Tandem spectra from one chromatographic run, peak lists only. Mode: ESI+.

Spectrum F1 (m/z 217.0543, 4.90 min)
213.991  999

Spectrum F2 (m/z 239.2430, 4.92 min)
224.898  999 / 226.961  585

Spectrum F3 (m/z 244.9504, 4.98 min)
225.945  999 / 227.099  519 / 228.272  196 / 230.922  791 / 241.992  458

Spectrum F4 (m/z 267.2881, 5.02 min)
202.967  999 / 248.114  60 / 254.960  127 / 257.181  190

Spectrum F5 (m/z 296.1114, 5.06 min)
207.084  110 / 210.990  52 / 234.929  78 / 235.960  129 / 237.086  237 / 239.121  999 / 251.959  62 / 253.900  163 / 259.116  147 / 260.084  106 / 277.222  199 / 278.024  183 / 282.835  174

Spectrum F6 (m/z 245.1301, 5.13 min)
208.055  586 / 227.117  999 / 228.929  368 / 229.187  887

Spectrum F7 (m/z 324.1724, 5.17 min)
202.103  82 / 220.042  173 / 246.050  220 / 270.079  48 / 279.137  42 / 286.961  44 / 288.053  593 / 288.233  52 / 304.989  51 / 306.062  999 / 306.234  86

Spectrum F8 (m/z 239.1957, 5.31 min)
217.774  284 / 221.023  999

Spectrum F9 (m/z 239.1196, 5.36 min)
225.897  451 / 226.929  999

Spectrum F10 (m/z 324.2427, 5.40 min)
202.031  72 / 220.035  123 / 246.034  62 / 288.107  596 / 306.116  999

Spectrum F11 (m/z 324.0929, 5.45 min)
201.973  40 / 204.954  182 / 220.044  160 / 232.970  80 / 246.086  346 / 270.023  43 / 279.080  119 / 288.102  704 / 305.028  62 / 306.096  999

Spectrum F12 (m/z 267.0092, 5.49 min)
202.928  999 / 203.102  229 / 251.055  109 / 258.135  315

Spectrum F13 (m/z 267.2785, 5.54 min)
203.017  999 / 203.194  130 / 221.055  141 / 249.180  41 / 263.899  60

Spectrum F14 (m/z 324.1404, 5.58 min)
201.929  69 / 206.086  79 / 220.003  313 / 221.057  179 / 233.054  78 / 246.073  248 / 256.309  44 / 271.055  75 / 288.063  548 / 306.101  999 / 306.351  61 / 315.024  44

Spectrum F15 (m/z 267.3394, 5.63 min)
203.039  999 / 239.055  64

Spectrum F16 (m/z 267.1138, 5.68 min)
203.045  999 / 207.963  529 / 221.928  159 / 243.085  153 / 248.239  67 / 264.898  243

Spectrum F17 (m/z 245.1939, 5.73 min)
202.178  168 / 226.648  461 / 227.043  999 / 228.929  337

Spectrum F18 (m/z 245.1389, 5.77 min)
226.023  116 / 226.305  324 / 226.988  999

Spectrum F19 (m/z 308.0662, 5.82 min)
209.054  243 / 210.898  176 / 219.084  74 / 241.086  175 / 243.055  522 / 257.992  86 / 261.148  57 / 276.117  408 / 289.098  999 / 289.994  138

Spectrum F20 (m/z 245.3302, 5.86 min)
203.086  276 / 217.055  486 / 226.018  54 / 227.043  999 / 228.835  185

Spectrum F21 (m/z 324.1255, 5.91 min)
219.974  200 / 220.123  71 / 246.064  390 / 249.055  88 / 257.930  70 / 276.978  111 / 278.211  58 / 281.930  52 / 288.049  879 / 296.993  42 / 305.148  57 / 306.068  999 / 306.197  174 / 307.035  101

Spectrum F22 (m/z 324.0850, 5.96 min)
201.867  61 / 220.099  132 / 236.023  47 / 246.022  95 / 281.929  67 / 288.094  266 / 301.836  51 / 305.073  69 / 306.067  999

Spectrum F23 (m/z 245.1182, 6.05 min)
200.025  535 / 227.022  999 / 235.017  433

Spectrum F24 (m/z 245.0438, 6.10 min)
200.836  840 / 226.934  999

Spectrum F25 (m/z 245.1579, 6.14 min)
227.016  999

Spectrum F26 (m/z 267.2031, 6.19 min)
202.987  999 / 203.223  107 / 221.137  121

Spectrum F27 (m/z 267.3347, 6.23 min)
203.003  999 / 221.992  106 / 224.991  41

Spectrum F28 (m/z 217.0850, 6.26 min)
200.110  999

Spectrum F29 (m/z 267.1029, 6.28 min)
202.959  999 / 203.155  110 / 207.022  148 / 239.992  279 / 248.143  592 / 248.961  129 / 252.995  711

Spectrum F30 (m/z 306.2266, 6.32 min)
203.148  110 / 208.992  71 / 217.022  60 / 227.116  106 / 244.992  75 / 246.088  96 / 258.930  159 / 260.054  425 / 264.930  50 / 269.179  120 / 278.023  300 / 287.162  687 / 288.096  999 / 295.148  318

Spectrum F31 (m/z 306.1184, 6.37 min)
202.107  243 / 214.989  63 / 241.930  888 / 246.053  561 / 247.116  257 / 261.177  48 / 269.960  135 / 277.065  179 / 282.928  141 / 285.710  203 / 285.941  118 / 287.056  672 / 288.179  999

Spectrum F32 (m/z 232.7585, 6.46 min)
213.023  275 / 213.961  999 / 214.229  165

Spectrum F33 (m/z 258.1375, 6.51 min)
215.054  279 / 228.961  428 / 239.097  999 / 239.898  842

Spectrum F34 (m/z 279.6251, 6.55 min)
205.054  574 / 223.023  377 / 225.084  108 / 231.023  320 / 233.052  345 / 235.930  374 / 261.105  999 / 270.055  104

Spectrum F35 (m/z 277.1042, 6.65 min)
204.085  413 / 216.117  227 / 231.080  999 / 238.117  401 / 249.132  859 / 257.981  380 / 258.238  341 / 259.114  513

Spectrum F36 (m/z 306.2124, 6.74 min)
217.085  82 / 234.024  104 / 244.054  276 / 245.959  98 / 249.180  154 / 252.055  243 / 258.117  239 / 277.012  999 / 278.045  225 / 288.003  302 / 295.304  69

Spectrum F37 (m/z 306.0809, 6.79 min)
207.992  190 / 226.991  76 / 241.054  40 / 242.085  61 / 245.117  45 / 260.929  54 / 261.242  201 / 262.117  203 / 269.242  112 / 277.119  999 / 277.867  65 / 285.242  178 / 287.158  180 / 288.086  131 / 289.179  220

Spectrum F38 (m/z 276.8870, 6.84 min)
201.992  89 / 219.085  157 / 231.199  130 / 234.055  152 / 235.123  216 / 244.112  229 / 249.014  999 / 258.075  309 / 259.054  97 / 261.054  88

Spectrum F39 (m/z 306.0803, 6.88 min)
203.211  40 / 203.929  80 / 208.898  81 / 210.055  226 / 236.086  97 / 241.060  282 / 243.003  184 / 245.048  146 / 246.993  70 / 259.117  60 / 259.973  99 / 261.180  98 / 268.992  52 / 277.106  999 / 278.085  124 / 287.069  554 / 288.038  183 / 289.024  72 / 290.117  139 / 296.117  370

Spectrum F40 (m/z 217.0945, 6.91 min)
206.930  999

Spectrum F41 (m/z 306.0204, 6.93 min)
217.142  115 / 232.023  80 / 239.148  93 / 248.054  54 / 259.965  97 / 262.867  69 / 277.051  999 / 277.255  71 / 287.119  337 / 287.992  72

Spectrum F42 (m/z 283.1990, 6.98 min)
211.086  180 / 217.992  242 / 222.053  41 / 222.947  211 / 236.085  53 / 237.147  125 / 248.086  56 / 264.087  145 / 265.112  999 / 265.308  308 / 266.897  62

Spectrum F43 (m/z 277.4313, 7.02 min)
230.971  192 / 232.054  69 / 249.087  999 / 249.231  237 / 259.023  381 / 259.765  164 / 260.179  40

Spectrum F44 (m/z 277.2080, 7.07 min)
231.210  342 / 232.083  83 / 234.117  215 / 243.053  207 / 248.086  94 / 248.991  999 / 249.237  197 / 258.113  111 / 264.022  76

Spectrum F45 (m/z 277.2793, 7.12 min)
203.023  398 / 216.173  58 / 219.117  194 / 231.117  999 / 231.989  46 / 234.044  268 / 235.186  148 / 243.148  447 / 244.117  194 / 249.117  454 / 258.241  86 / 258.974  64 / 260.148  168 / 270.924  69

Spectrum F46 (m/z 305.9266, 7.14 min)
210.178  62 / 217.086  122 / 241.054  49 / 244.961  124 / 258.023  118 / 259.991  62 / 262.117  98 / 277.102  999 / 285.054  53 / 288.933  118

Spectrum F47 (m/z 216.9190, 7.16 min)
202.928  999

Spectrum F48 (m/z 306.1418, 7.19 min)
201.929  178 / 204.992  588 / 241.023  219 / 246.117  442 / 259.117  139 / 259.992  128 / 261.211  175 / 277.075  999 / 278.055  470 / 286.836  226 / 287.069  344 / 288.066  396

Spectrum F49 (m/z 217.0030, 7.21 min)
202.992  999

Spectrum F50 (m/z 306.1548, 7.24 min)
259.023  999 / 259.991  268 / 277.048  767 / 287.116  238 / 288.054  565

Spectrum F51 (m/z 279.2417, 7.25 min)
204.979  213 / 214.960  217 / 218.086  64 / 232.028  588 / 233.960  116 / 249.086  170 / 250.054  999 / 261.055  612

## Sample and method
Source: Salinispora
Instrument: amaZon X
Preparation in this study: Crude extracts of Salinispora cultures analysed by LC-MS/MS in positive mode on an amaZon X ion-trap instrument.
Material: crude extract of culture
Method: positive mode, amaZon X ion trap
Dataset: Salinispora species from Brazil
Tags: Salinispora, saliniketal
Repository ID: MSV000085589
